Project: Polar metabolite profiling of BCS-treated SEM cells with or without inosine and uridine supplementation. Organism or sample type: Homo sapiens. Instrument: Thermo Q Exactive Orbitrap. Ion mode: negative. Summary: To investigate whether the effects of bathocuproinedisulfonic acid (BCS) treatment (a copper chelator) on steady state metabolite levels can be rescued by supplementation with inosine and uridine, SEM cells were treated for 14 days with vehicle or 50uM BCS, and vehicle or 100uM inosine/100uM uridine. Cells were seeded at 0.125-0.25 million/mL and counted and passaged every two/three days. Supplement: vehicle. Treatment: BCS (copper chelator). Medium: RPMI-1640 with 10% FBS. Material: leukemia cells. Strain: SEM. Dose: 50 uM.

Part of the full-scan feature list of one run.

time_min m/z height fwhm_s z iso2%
8.03 619.098 3.3e5 3 - -
8.03 98.025 2.1e5 10 - -
8.05 429.048 1.6e6 8 1 -
8.05 449.074 1.1e6 15 1 -
8.05 255.233 8.9e5 24 - -
8.05 277.943 3.8e5 3 - -
8.05 428.052 3.6e5 7 - -
8.07 838.139 1.0e6 9 - -
8.07 386.066 7.1e5 8 - -
8.07 407.012 5.9e5 5 - -
8.07 88.988 4.8e5 13 - -
8.07 456.086 3.3e5 3 - -
8.09 189.005 7.9e5 30 - -
8.09 283.264 5.1e5 15 - -
8.11 363.057 1.4e6 8 - -
8.12 365.036 8.2e5 13 - -
8.12 607.938 7.5e5 7 - -
8.14 186.005 7.1e5 8 - -
8.18 311.169 1.0e6 14 - -
8.18 437.020 8.8e5 18 - -
8.20 117.009 1.2e6 26 - -
8.20 409.099 8.8e5 9 - -
8.20 351.079 7.6e5 10 - -
8.20 82.006 6.7e5 10 - -
8.22 175.066 9.7e5 10 - -
8.22 407.011 6.2e5 11 - -
8.24 271.004 1.3e6 17 - -
8.26 83.014 1.7e6 14 - -
8.30 73.029 1.6e6 11 - -
8.30 174.734 1.3e6 33 - -
8.30 390.036 1.3e6 14 - -
8.30 325.184 1.2e6 24 - -
8.32 138.987 1.0e6 7 - -
8.33 392.064 9.5e5 10 - -
8.35 157.015 1.7e6 36 - -
8.35 174.780 1.6e6 29 - -
8.35 389.013 1.4e6 31 - -
8.35 87.005 8.6e5 17 - -
8.37 175.271 1.4e6 28 - -
8.37 487.200 1.3e6 24 - -
8.37 72.993 8.2e5 20 - -
8.39 175.316 1.3e6 32 - -
8.39 501.215 1.2e6 10 - -
8.43 176.138 1.5e6 17 - -
8.45 354.064 9.1e5 8 - -
8.47 83.014 1.7e6 26 - -
8.47 131.047 1.0e6 14 - -
8.47 139.005 9.0e5 23 - -
8.49 175.967 8.8e5 10 - -
8.51 893.228 9.9e5 5 - -
8.51 732.142 9.3e5 11 - -
8.51 73.029 6.5e5 16 - -
8.53 358.091 1.2e6 9 - -
8.53 115.001 7.2e5 8 - -
8.53 129.040 6.2e5 8 - -
8.54 154.016 8.4e5 28 - -
8.54 114.972 4.9e5 5 - -
8.56 152.061 9.2e5 8 - -
8.56 293.052 7.3e5 10 - -
8.58 409.099 1.6e6 15 - -
8.58 334.076 8.9e5 3 - -
8.58 219.052 6.0e5 9 - -
8.58 102.056 5.8e5 10 - -
8.60 247.046 1.4e6 24 - -
8.60 311.169 7.0e5 84 - -
8.62 573.030 9.0e5 13 - -
8.62 392.064 7.7e5 9 - -
8.62 249.025 7.0e5 9 - -
8.62 130.016 5.7e5 21 - -
8.62 145.063 4.1e5 22 - -
8.64 124.000 1.1e6 39 - -
8.64 185.987 9.0e5 14 - -
8.64 214.050 8.9e5 13 - -
8.64 295.067 6.4e5 15 - -
8.64 110.026 6.2e5 94 - -
8.64 394.068 5.2e5 10 - -
8.64 74.025 5.2e5 10 - -
8.64 169.015 4.9e5 16 - -
8.64 106.997 2.9e5 30 - -
8.66 407.063 1.0e6 16 - -
8.66 396.971 8.5e5 6 - -
8.66 104.036 7.3e5 11 - -
8.66 426.937 5.5e5 9 - -
8.66 138.987 5.3e5 8 - -
8.66 251.041 5.0e5 7 - -
8.66 259.977 4.0e5 17 - -
8.66 374.053 3.7e5 10 - -
8.66 175.080 3.6e5 11 - -
8.68 523.074 7.3e5 20 - -
8.68 287.041 7.1e5 11 - -
8.68 501.216 6.3e5 22 - -
8.68 572.000 6.0e5 16 - -
8.68 335.043 5.3e5 5 - -
8.68 390.048 5.2e5 5 - -
8.68 365.036 4.8e5 10 - -
8.70 96.970 1.5e6 45 - -
8.70 182.059 1.4e6 25 - -
8.70 619.097 6.4e5 7 - -
8.70 686.123 5.2e5 13 - -
8.70 108.005 2.4e5 11 - -
8.72 251.024 1.1e6 8 - -
8.72 108.043 2.1e5 8 - -
8.72 134.867 1.8e5 16 - -
8.74 155.994 1.4e6 15 - -
8.74 261.073 4.2e5 14 - -
8.74 121.031 2.6e5 22 - -
8.74 259.046 2.2e5 17 - -
8.74 465.069 1.8e5 35 - -
8.74 327.033 1.5e5 8 - -
8.75 525.036 7.6e5 15 - -
8.75 397.964 4.9e5 22 - -
8.75 167.990 3.8e5 8 - -
8.75 515.231 3.4e5 21 - -
8.75 88.004 3.4e5 16 - -
8.75 198.986 3.0e5 13 - -
8.75 199.026 2.8e5 7 - -
8.75 317.032 2.8e5 13 - -
8.75 242.176 2.7e5 17 - -
8.75 493.064 2.7e5 20 - -
8.75 300.049 2.3e5 6 - -
8.75 309.061 1.8e5 9 - -
8.77 265.056 1.3e6 25 - -
8.77 675.072 9.3e5 9 - -
8.77 678.077 3.2e5 10 - -
8.79 132.032 7.5e5 21 - -
8.79 197.007 6.6e5 25 - -
8.79 453.088 6.4e5 25 - -
8.79 320.062 3.6e5 12 - -
8.79 122.026 3.1e5 45 - -
8.79 200.026 2.8e5 21 - -
8.81 566.980 9.8e5 12 - -
8.81 343.020 9.5e5 9 - -
8.81 259.984 8.2e5 9 - -
8.81 137.042 7.7e5 20 - -
8.81 83.014 7.6e5 7 - -
8.81 78.959 7.0e5 15 - -
8.81 308.981 5.6e5 5 - -
8.81 369.021 5.0e5 14 - -
8.81 551.069 3.8e5 23 - -
8.81 165.020 3.4e5 8 - -
8.81 276.987 3.4e5 15 - -
8.81 197.058 2.3e5 9 - -
8.81 297.153 2.2e5 42 - -
8.81 226.997 1.6e5 20 - -
8.81 100.986 1.5e5 30 - -
8.83 275.041 8.7e5 37 - -
8.83 363.057 8.0e5 14 - -
8.83 187.026 1.9e5 17 - -
8.83 78.958 1.8e5 16 - -
8.83 331.031 1.5e5 13 - -
8.83 95.014 1.4e5 6 - -
8.85 201.022 8.7e5 32 - -
8.85 335.062 5.8e5 14 - -
8.85 355.024 5.4e5 13 - -
8.85 166.056 4.0e5 23 - -
8.85 425.085 3.5e5 17 - -
8.85 174.986 2.0e5 9 - -
8.85 84.009 1.0e5 22 - -
8.87 489.069 9.4e5 28 - -
8.87 505.065 6.6e5 50 - -
8.87 477.069 5.1e5 24 - -
8.87 205.036 4.4e5 15 - -
8.87 319.048 3.1e5 24 - -
8.87 153.021 2.3e5 12 - -
8.87 215.978 2.2e5 21 - -
8.87 393.068 2.0e5 12 - -
8.87 112.005 1.5e5 27 - -
8.87 279.061 1.2e5 12 - -
8.89 89.024 1.6e6 25 - -
8.89 325.184 7.5e5 81 1 -
8.89 460.078 6.4e5 22 - -
8.89 175.091 5.7e5 13 - -
8.89 462.078 5.0e5 20 - -
8.89 86.001 4.2e5 8 - -
8.89 132.869 2.1e5 15 - -
8.89 76.012 2.0e5 8 - -
8.89 405.067 1.8e5 13 - -
8.89 234.992 1.5e5 14 - -
8.89 144.032 1.4e5 10 - -
8.89 525.090 1.3e5 7 - -
8.89 362.053 1.1e5 10 - -
8.91 389.034 5.1e5 14 - -
8.91 278.999 5.0e5 22 - -
8.91 423.078 4.6e5 9 - -
8.91 467.085 3.9e5 20 - -
8.91 350.975 3.1e5 20 - -
8.91 229.987 2.8e5 24 - -
8.91 203.021 2.6e5 7 - -
8.91 395.053 2.6e5 28 - -
8.91 453.015 2.4e5 21 - -
8.91 476.072 1.8e5 12 - -
8.91 197.003 1.7e5 17 - -
8.91 88.040 1.3e5 13 - -
8.93 405.048 2.7e5 21 - -
8.93 160.026 1.8e5 16 - -
8.93 200.987 1.7e5 16 - -
8.93 358.091 1.1e5 6 - -
8.95 319.031 1.7e6 16 1 -
8.95 174.962 1.1e6 12 - -
8.95 377.043 5.7e5 24 - -
8.95 141.021 2.7e5 31 - -
8.95 256.236 2.5e5 36 - -
8.95 159.031 2.3e5 40 - -
8.95 329.052 2.0e5 14 - -
8.95 227.202 1.4e5 16 - -
8.95 278.002 1.4e5 13 - -
8.95 431.064 1.3e5 9 - -
8.95 111.021 7.7e4 6 - -
8.97 495.079 1.1e6 15 1 -
8.97 494.083 2.9e5 12 - -
8.97 233.031 1.9e5 15 - -
8.99 377.053 3.7e5 16 - -
8.99 396.971 3.4e5 29 - -
8.99 221.031 2.4e5 13 - -
8.99 171.031 2.1e5 20 - -
8.99 229.036 2.0e5 16 - -
8.99 123.903 1.8e5 22 - -
8.99 291.083 1.4e5 12 - -
8.99 122.987 1.0e5 10 - -
9.00 295.885 3.9e5 22 - -
9.00 407.044 2.3e5 7 - -
9.00 238.979 1.7e5 18 - -
9.00 376.056 1.4e5 6 - -
9.00 379.088 1.4e5 24 - -
9.00 463.054 1.3e5 8 - -
9.02 249.062 7.4e5 17 - -
9.02 369.057 6.9e5 43 - -
9.02 152.990 6.7e5 24 - -
9.02 193.036 3.7e5 46 - -
9.02 511.074 3.2e5 16 - -
9.02 311.062 2.9e5 23 - -
9.02 330.052 2.9e5 10 - -
9.02 297.883 2.7e5 26 - -
9.02 189.041 2.3e5 21 - -
9.02 86.001 2.0e5 32 - -
9.02 122.992 1.9e5 21 - -
9.02 394.939 1.6e5 7 - -
9.02 114.021 1.4e5 17 - -
9.02 115.042 9.4e4 9 - -
9.04 386.066 1.5e6 33 1 -
9.04 267.072 9.5e5 17 1 -
9.04 331.048 8.8e5 10 1 -
9.04 362.041 4.3e5 27 - -
9.04 608.079 3.1e5 18 - -
9.04 471.025 3.1e5 17 - -
9.04 323.029 1.9e5 12 - -
9.04 422.062 1.8e5 17 - -
9.04 123.010 1.7e5 58 - -
9.04 149.047 1.6e5 13 - -
9.04 294.050 1.5e5 15 - -
9.04 312.172 1.4e5 21 - -
9.04 86.025 1.3e5 22 - -
9.04 351.038 1.3e5 12 - -
9.06 89.024 1.5e6 9 - -
9.06 302.534 9.6e5 15 - -
9.06 283.264 5.0e5 69 - -
9.06 153.021 1.8e5 17 - -
9.06 81.046 1.4e5 10 - -
9.06 151.995 1.3e5 12 - -
9.06 510.077 1.2e5 9 - -
9.06 147.078 1.2e5 9 - -
9.08 164.058 5.2e5 29 - -
9.08 124.000 4.7e5 58 - -
9.08 529.085 4.2e5 16 - -
9.08 327.033 2.2e5 14 - -
9.10 73.029 7.0e5 36 - -
9.10 364.057 4.5e5 16 - -
9.10 346.047 4.2e5 38 - -
9.10 219.052 3.8e5 22 - -
9.10 382.051 2.4e5 10 - -
9.10 409.008 2.0e5 36 - -
9.10 170.010 1.9e5 14 - -
9.10 339.959 1.8e5 20 - -
9.10 200.998 1.6e5 13 - -
9.10 447.991 1.3e5 7 - -
9.10 567.065 1.2e5 18 - -
9.10 251.041 1.2e5 9 - -
9.10 177.005 1.1e5 9 - -
9.10 75.007 7.9e4 7 - -
9.12 83.014 1.5e6 13 - -
9.12 303.053 2.7e5 8 - -
9.12 359.062 2.4e5 23 - -
9.12 481.039 1.6e5 18 - -
9.12 191.057 1.5e5 15 - -
9.12 381.543 1.4e5 9 - -
9.12 269.030 1.2e5 8 - -
9.14 168.992 4.7e5 13 - -
9.14 613.142 4.2e5 15 - -
9.14 345.023 2.9e5 17 - -
9.14 383.064 2.5e5 7 - -
9.14 103.041 1.5e5 16 - -
9.14 153.032 1.0e5 10 - -
9.16 258.038 3.2e5 14 - -
9.16 294.993 2.4e5 8 - -
9.16 487.094 1.5e5 10 - -
9.18 129.015 3.5e5 13 - -
9.18 353.053 3.2e5 23 - -
9.18 346.056 3.1e5 28 - -
9.18 227.961 2.6e5 21 - -
9.18 428.027 1.8e5 20 - -
9.18 266.060 1.7e5 15 - -
9.18 235.027 1.7e5 29 - -
9.18 336.327 1.6e5 13 - -
9.18 199.171 1.4e5 14 - -
9.20 381.048 1.5e6 58 - -
9.20 379.029 6.1e5 13 - -
9.20 380.052 4.7e5 21 - -
9.20 174.963 2.9e5 12 - -
9.20 601.035 2.4e5 18 - -
9.20 176.025 1.6e5 6 - -
9.20 426.041 1.5e5 14 - -
9.20 191.003 1.3e5 9 - -
9.20 513.090 1.3e5 25 - -
9.20 168.955 1.3e5 8 - -
9.20 293.013 8.3e4 9 - -
9.22 361.018 1.1e6 14 1 -
9.22 426.069 2.3e5 9 - -
9.22 343.078 1.5e5 36 - -
9.22 115.041 1.4e5 5 - -
9.24 191.011 4.0e5 36 - -
9.24 209.041 2.5e5 8 - -
9.24 383.065 1.7e5 6 - -
9.24 564.964 1.6e5 12 - -
9.24 140.037 1.5e5 23 - -
9.25 443.014 1.1e6 21 - -
9.25 87.006 4.1e5 8 - -
9.25 190.948 3.3e5 16 - -
9.25 129.059 2.7e5 16 - -
9.25 146.982 2.6e5 20 - -
9.25 653.052 1.8e5 14 - -
9.25 86.987 1.1e5 10 - -
9.27 425.003 1.6e6 21 - -
9.27 131.000 1.1e6 18 - -
9.27 217.016 9.4e5 23 - -
9.27 211.035 7.8e5 21 - -
9.27 231.051 4.7e5 15 - -
9.27 129.027 4.4e5 14 - -
9.27 586.993 3.7e5 25 - -
9.27 253.050 2.8e5 15 - -
9.27 422.075 2.6e5 18 - -
9.27 541.085 2.5e5 49 - -
9.27 128.981 2.5e5 18 - -
9.27 218.031 2.3e5 13 - -
9.27 605.003 2.0e5 22 - -
9.27 143.109 1.8e5 17 - -
9.29 423.039 1.1e6 22 - -
9.29 405.029 5.7e5 25 - -
9.29 601.071 4.6e5 15 - -
9.29 208.047 4.6e5 24 - -
9.29 559.097 4.0e5 15 - -
9.29 755.079 3.4e5 13 - -
9.29 461.024 3.3e5 18 - -
9.29 213.002 3.3e5 30 - -
9.29 147.039 2.8e5 18 - -
9.29 183.972 2.7e5 24 - -
9.29 583.025 2.5e5 17 - -
9.29 147.020 2.2e5 27 - -
9.29 113.014 1.9e5 17 - -
9.29 619.083 1.9e5 20 - -
9.29 291.083 1.9e5 16 - -
9.29 317.049 1.6e5 17 - -
9.29 381.032 1.5e5 17 - -
9.29 283.067 1.1e5 9 - -
9.29 390.048 1.0e5 20 - -
9.31 441.050 1.0e6 18 - -
9.31 112.014 8.8e5 27 - -
9.31 343.028 6.5e5 16 - -
9.31 520.990 5.1e5 20 1 -
9.31 635.042 3.7e5 17 - -
9.31 444.016 2.4e5 22 - -
9.31 116.984 1.8e5 58 - -
9.31 123.903 8.5e4 7 - -
9.33 617.032 7.7e5 17 - -
9.33 583.060 2.3e5 21 - -
9.33 102.263 1.1e5 13 - -
9.35 281.028 4.9e5 18 - -
9.35 191.033 3.5e5 8 - -
9.35 426.006 2.9e5 20 - -
9.35 299.038 2.1e5 21 - -
9.35 422.062 1.9e5 15 - -
9.35 406.993 1.9e5 20 - -
9.35 137.026 1.8e5 6 - -
9.35 584.124 1.4e5 14 - -
9.35 422.003 1.3e5 22 - -
9.37 191.030 8.2e5 22 - -
9.37 129.026 6.2e5 27 - -
9.37 361.039 4.1e5 18 - -
9.37 191.091 3.6e5 24 - -
9.37 147.079 3.4e5 20 - -
9.37 216.020 2.7e5 29 - -
9.37 426.069 2.3e5 12 - -
9.37 539.001 2.3e5 17 - -
9.37 173.027 2.0e5 29 - -
9.37 382.965 1.6e5 28 - -
9.37 101.027 1.6e5 14 - -
9.37 145.019 1.5e5 8 - -
9.37 113.007 1.5e5 32 - -
9.37 377.073 1.5e5 22 - -
9.37 281.051 1.2e5 10 - -
9.39 131.025 8.8e5 23 - -
